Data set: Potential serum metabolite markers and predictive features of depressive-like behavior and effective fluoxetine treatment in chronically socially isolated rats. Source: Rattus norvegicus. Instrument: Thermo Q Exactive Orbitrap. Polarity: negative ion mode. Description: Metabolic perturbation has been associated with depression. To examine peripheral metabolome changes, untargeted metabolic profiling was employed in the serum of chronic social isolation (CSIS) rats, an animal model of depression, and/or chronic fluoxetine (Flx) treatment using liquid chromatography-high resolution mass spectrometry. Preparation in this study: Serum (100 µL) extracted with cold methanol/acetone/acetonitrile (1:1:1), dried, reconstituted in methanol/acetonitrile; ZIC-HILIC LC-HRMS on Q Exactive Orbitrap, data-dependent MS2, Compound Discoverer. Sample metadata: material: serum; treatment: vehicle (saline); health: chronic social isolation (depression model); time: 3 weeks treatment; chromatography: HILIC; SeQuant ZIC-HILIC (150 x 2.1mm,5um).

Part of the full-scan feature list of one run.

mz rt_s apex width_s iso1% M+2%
197.8528 1458 2.0e4 37 - -
176.8269 1458 1.9e4 37 - -
193.8401 1458 1.5e4 27 - -
154.9339 1458 1.3e4 33 - -
226.8865 1458 1.0e4 33 - -
186.9153 1462 2.1e4 30 - -
222.8917 1462 1.9e4 33 - -
191.8433 1462 1.4e4 37 - -
103.9212 1462 1.0e4 123 - -
199.8875 1462 9.2e3 116 - -
129.0570 1465 2.9e5 60 - -
144.0677 1465 2.3e4 263 - -
157.0879 1465 1.2e4 162 - -
199.8503 1465 1.1e4 33 - -
121.9144 1465 7.3e3 133 - -
89.0477 1468 5.0e4 80 - -
129.0206 1468 2.1e4 50 - -
143.0724 1468 2.1e4 160 - -
352.8533 1468 1.3e4 20 - -
321.8718 1468 7.6e3 23 - -
334.8632 1468 7.3e3 106 - -
75.0091 1472 2.9e5 20 - -
116.9084 1472 2.5e5 60 - -
94.9728 1472 4.2e4 627 - -
207.9191 1475 1.5e4 219 - -
158.9795 1478 2.8e4 47 - -
126.0209 1478 2.5e4 33 - -
146.9397 1482 3.4e5 103 3 -
66.0097 1482 5.3e4 152 - -
89.0151 1482 3.8e4 27 - -
180.9005 1482 3.0e4 448 - -
61.9882 1485 4.8e5 30 - -
88.9890 1485 9.1e3 20 - -
128.9343 1488 2.7e5 26 - -
324.9238 1488 1.9e4 239 - -
256.9367 1492 1.7e4 90 - -
300.9626 1492 1.1e4 176 - -
157.8731 1495 7.5e4 499 - -
73.9707 1495 6.2e4 133 - -
89.0155 1495 3.0e4 43 - -
334.8795 1495 1.7e4 156 - -
112.9829 1495 1.2e4 100 - -
100.9545 1495 7.3e3 133 - -
129.0570 1498 2.4e5 57 - -
120.9025 1498 6.1e4 30 - -
190.9504 1498 7.4e3 33 - -
103.0411 1502 3.4e5 123 - -
224.9091 1502 7.9e3 80 - -
89.0346 1505 2.8e4 66 - -
302.9418 1505 1.3e4 113 - -
180.9245 1505 8.8e3 192 - -
336.8586 1508 3.9e4 259 - -
129.0206 1508 1.6e4 27 - -
112.9910 1508 1.4e4 27 - -
386.8408 1508 1.2e4 23 - -
88.9888 1508 8.4e3 116 - -
132.8710 1508 8.0e3 30 - -
155.8753 1512 1.6e5 513 - -
241.9163 1512 1.4e4 100 - -
61.9882 1515 5.3e5 63 - -
77.0157 1515 1.5e4 23 - -
188.9499 1518 7.8e4 524 - -
144.9605 1518 5.3e4 371 - -
368.9499 1518 8.9e3 305 - -
118.9054 1522 1.9e5 23 - -
75.0090 1528 3.1e5 10 - -
120.9025 1528 6.4e4 20 - -
89.0475 1532 4.9e4 30 - -
77.0156 1532 9.7e3 13 - -
91.0293 1535 1.6e5 63 - -
89.0039 1535 2.8e4 13 - -
75.0090 1541 3.0e5 17 - -
86.0002 1541 1.9e5 83 - -
210.8678 1541 1.8e4 160 - -
77.0156 1541 1.3e4 17 - -
240.9111 1541 1.2e4 120 - -
116.9085 1545 1.8e5 113 - -
338.8583 1545 7.7e3 106 - -
235.9263 1548 5.2e4 17 - -
352.8532 1548 1.2e4 17 - -
162.8470 1548 7.7e3 27 - -
185.8461 1555 3.4e4 157 - -
89.0352 1555 2.2e4 23 - -
172.9586 1555 1.6e4 150 - -
66.0097 1558 6.6e4 50 - -
183.8490 1558 5.5e4 163 - -
191.1085 1558 7.9e3 70 - -
154.9485 1558 7.4e3 127 - -
129.0570 1561 2.3e5 23 - -
89.0025 1561 4.6e4 30 - -
112.9909 1561 1.3e4 107 - -
208.9351 1561 1.2e4 84 - -
77.0156 1561 1.1e4 30 - -
86.0001 1565 2.1e5 37 - -
89.0340 1565 3.6e4 43 - -
162.8466 1565 1.2e4 30 - -
235.9538 1565 1.1e4 63 - -
89.0064 1565 9.9e3 33 - -
186.0464 1565 9.3e3 27 - -
89.0473 1568 4.3e4 43 - -
89.0160 1568 3.2e4 40 - -
121.0308 1571 9.1e4 154 - -
120.9025 1571 6.0e4 43 - -
112.9912 1571 1.3e4 30 - -
94.9815 1571 7.6e3 34 - -
148.9811 1578 2.0e4 215 - -
146.9842 1581 6.0e4 387 - -
89.0338 1581 2.6e4 34 - -
89.0424 1581 1.4e4 30 - -
89.0474 1585 3.7e4 43 - -
214.9711 1585 7.8e3 227 - -
162.8471 1588 1.3e4 54 - -
129.0570 1592 2.0e5 30 - -
159.8705 1592 2.5e4 442 - -
77.0155 1592 1.1e4 17 - -
89.0028 1595 4.1e4 57 - -
94.0395 1595 8.7e3 94 - -
89.0479 1598 3.7e4 17 - -
89.0079 1598 1.0e4 67 - -
238.8586 1598 9.3e3 70 - -
149.9980 1598 8.6e3 70 - -
61.9882 1602 5.2e5 34 - -
282.9576 1608 1.0e4 110 - -
118.9054 1612 1.6e5 17 - -
66.0097 1612 7.7e4 54 - -
129.0206 1612 1.7e4 97 - -
89.0419 1612 9.9e3 30 - -
120.9025 1615 5.3e4 114 - -
158.8477 1618 1.4e5 171 - -
83.0255 1618 9.5e4 87 - -
185.8664 1618 7.0e4 141 - -
166.8340 1618 6.9e4 151 - -
89.0342 1618 2.3e4 43 - -
77.0157 1618 1.0e4 50 - -
159.8796 1622 2.5e5 134 3 61
157.8843 1622 1.8e4 104 - -
160.8360 1622 1.5e4 104 - -
162.8345 1622 1.4e4 57 - -
89.0279 1628 1.3e5 87 - -
145.0518 1628 3.4e4 23 - -
190.8594 1632 1.7e4 124 - -
163.8738 1635 2.4e4 134 - -
288.7665 1635 7.7e3 130 - -
89.0351 1638 2.3e4 67 - -
132.8691 1642 2.4e5 30 - -
161.8435 1642 5.9e4 198 - -
160.8368 1645 1.4e4 138 - -
118.9055 1652 1.4e5 30 - -
145.8633 1652 3.5e4 131 - -
317.8301 1652 1.3e4 87 - -
61.9883 1655 5.3e5 53 - -
214.8806 1655 1.9e5 121 - -
191.8559 1655 1.2e5 124 3 -
216.8770 1655 5.6e4 111 - -
137.0256 1655 3.4e4 30 - -
315.8331 1655 1.4e4 101 - -
215.8809 1655 9.7e3 40 - -
141.8691 1658 3.4e5 50 3 61
127.8715 1658 2.8e4 152 - -
139.8740 1658 2.4e4 118 - -
186.8984 1658 2.3e4 121 - -
168.8879 1658 1.6e4 114 - -
89.0140 1662 1.5e4 23 - -
170.8849 1662 7.8e3 61 - -
129.0570 1665 1.5e5 44 - -
66.0097 1665 9.6e4 27 - -
256.8221 1665 3.2e4 105 - -
261.8129 1665 1.7e4 118 - -
186.8649 1665 1.1e4 153 - -
86.0002 1669 2.4e5 107 3 -
116.9085 1669 1.6e5 30 - -
132.8691 1675 2.3e5 27 - -
183.8988 1675 1.5e4 195 - -
212.8852 1675 1.1e4 111 - -
265.8509 1675 8.0e3 128 - -
90.0284 1679 5.3e5 51 - -
122.8955 1679 7.8e4 114 - -
207.8373 1679 1.9e4 98 - -
89.0344 1679 1.8e4 71 - -
89.0473 1682 3.0e4 47 - -
241.8992 1682 1.7e4 74 - -
205.8402 1682 1.6e4 101 - -
163.9093 1685 3.1e4 202 - -
124.8924 1685 2.4e4 114 - -
160.8376 1685 1.0e4 84 - -
89.0071 1685 8.4e3 20 - -
255.8223 1689 4.3e5 115 - -
257.8193 1689 4.1e5 111 - -
141.8691 1689 3.2e5 54 - -
103.0411 1689 1.5e5 88 - -
259.8160 1689 1.4e5 115 - -
125.8744 1689 4.8e4 148 - -
145.0518 1689 3.7e4 78 - -
138.0320 1689 3.4e4 248 - -
89.0346 1689 2.0e4 27 - -
222.8302 1689 1.8e4 101 - -
137.9063 1689 1.6e4 185 - -
201.8223 1689 8.9e3 54 - -
223.8399 1689 8.9e3 111 - -
219.8458 1692 7.5e4 94 - -
89.0031 1692 2.7e4 34 - -
258.8188 1692 2.7e4 111 - -
221.8429 1695 4.5e4 115 - -
253.8269 1695 2.6e4 111 - -
92.0076 1695 2.4e4 54 - -
165.9068 1695 1.6e4 202 - -
162.8344 1695 8.1e3 17 - -
325.7323 1695 7.6e3 88 - -
86.0002 1699 2.5e5 31 - -
116.9085 1699 1.3e5 24 - -
129.0570 1699 1.3e5 27 - -
83.0255 1699 9.1e4 64 - -
135.0310 1699 1.3e4 51 - -
323.7356 1699 1.1e4 68 - -
260.8158 1699 9.9e3 101 - -
123.9032 1699 7.3e3 61 - -
178.8813 1702 6.8e4 115 - -
200.8062 1706 1.2e4 92 - -
215.8865 1706 9.4e3 136 - -
83.0255 1709 1.0e5 44 - -
224.8274 1709 1.9e4 85 - -
141.8691 1712 2.4e5 44 - -
132.8691 1712 1.6e5 24 - -
198.8090 1712 2.0e4 92 - -
129.0570 1723 1.1e5 54 - -
89.0477 1723 2.4e4 41 - -
243.8993 1726 3.7e4 122 - -
145.0517 1726 3.3e4 30 - -
180.8798 1726 2.8e4 108 - -
245.8947 1726 1.8e4 115 - -
116.9085 1729 1.4e5 27 - -
129.0569 1729 1.0e5 10 - -
218.8768 1729 1.2e4 129 - -
216.8811 1736 1.3e4 89 - -
90.0105 1736 8.5e3 96 - -
86.0001 1739 2.7e5 51 - -
66.0097 1739 1.0e5 116 - -
213.8898 1739 1.6e4 109 - -
89.0358 1739 1.1e4 30 - -
199.8057 1743 4.9e5 88 - -
132.8691 1743 1.7e5 41 - -
201.8027 1743 1.0e5 85 - -
91.0293 1743 8.6e4 69 - -
193.8161 1743 4.6e4 95 - -
186.9153 1743 2.0e4 81 - -
164.8400 1743 1.4e4 107 - -
203.7996 1746 8.0e3 78 - -
89.0026 1753 1.9e4 70 - -
116.9086 1757 1.2e5 21 - -
90.0284 1760 3.3e5 24 - -
94.9258 1760 8.5e4 102 - -
83.0255 1763 9.9e4 48 - -
91.0043 1767 5.1e5 14 - -
86.0001 1767 2.3e5 14 - -
73.9708 1767 3.2e4 156 - -
129.0570 1770 7.9e4 24 - -
92.0352 1777 3.5e5 92 - -
103.0411 1777 7.5e4 28 - -
91.0043 1781 4.5e5 25 - -
87.0094 1781 3.7e5 21 - -
83.0255 1781 9.1e4 39 - -
134.8959 1781 7.9e4 38 - -
115.9220 1781 7.0e4 59 - -
150.8877 1781 1.3e4 203 - -
262.8830 1781 8.3e3 115 - -
87.0094 1788 3.4e5 28 - -
92.9287 1788 1.6e5 93 - -
102.9579 1791 4.9e4 28 - -
86.0001 1795 2.3e5 28 - -
94.9258 1795 1.1e5 28 - -
144.9245 1802 4.6e4 69 - -
103.0411 1805 6.3e4 18 - -
90.0284 1809 2.7e5 71 - -
138.0320 1809 3.8e4 118 - -
86.0002 1812 2.5e5 43 - -
132.8691 1812 1.3e5 56 - -
94.9258 1812 1.2e5 14 - -
96.0099 1812 5.2e4 74 - -
89.0473 1812 1.8e4 39 - -
137.0257 1812 1.5e4 25 - -
66.0097 1816 8.5e4 25 3 -
89.0279 1816 5.6e4 36 - -
88.9888 1816 1.2e4 98 - -
89.0345 1820 1.2e4 18 - -
91.0295 1827 5.5e4 25 - -
137.0257 1827 1.6e4 75 - -
87.0094 1830 3.0e5 36 - -
121.9454 1830 1.0e5 132 - -
89.0027 1830 1.5e4 21 - -
152.8847 1830 1.3e4 203 - -
89.0347 1837 9.8e3 50 - -
83.0255 1844 1.1e5 53 - -
120.9025 1844 6.1e4 178 - -
96.0099 1844 5.5e4 50 - -
138.0320 1844 3.9e4 28 - -
91.0043 1851 3.4e5 28 - -
87.0094 1851 2.7e5 21 - -
132.8691 1851 1.2e5 32 - -
75.0090 1851 9.3e4 25 - -
144.9246 1851 5.7e4 82 - -
94.9259 1862 1.3e5 156 - -
121.9454 1862 9.3e4 25 - -
138.0320 1880 3.2e4 18 - -
75.0090 1884 8.8e4 14 - -
89.0154 1884 8.5e3 22 - -
91.0043 1887 3.6e5 29 - -
87.0094 1887 2.6e5 25 - -
92.0352 1887 2.3e5 32 - -
90.0284 1887 2.0e5 22 - -
96.9610 1887 1.7e4 46 - -
132.8691 1891 1.2e5 46 - -
134.8959 1891 1.2e5 71 - -
66.0097 1891 9.4e4 71 - -
120.9025 1891 6.1e4 32 - -
96.0099 1891 5.9e4 39 - -
91.0043 1898 3.3e5 35 - -
86.0001 1898 2.7e5 43 - -
92.0352 1898 2.2e5 39 - -
83.0255 1898 9.8e4 39 - -
75.0090 1901 9.2e4 18 - -
144.9246 1901 6.1e4 39 - -
137.0257 1901 1.3e4 14 - -
86.0002 1919 2.8e5 25 - -
66.0097 1919 7.9e4 14 - -
75.0090 1926 8.8e4 64 4 -
89.0158 1926 7.5e3 39 - -
96.0099 1930 6.4e4 21 - -
89.0221 1933 4.7e4 35 - -
91.0043 1937 3.4e5 36 - -
96.9610 1937 1.8e4 46 - -
86.0001 1948 2.8e5 25 - -
89.0480 1948 1.1e4 60 - -
92.0352 1951 2.2e5 25 - -
132.8691 1955 1.6e5 64 - -
66.0097 1958 9.8e4 39 - -
138.0321 1958 3.6e4 60 - -
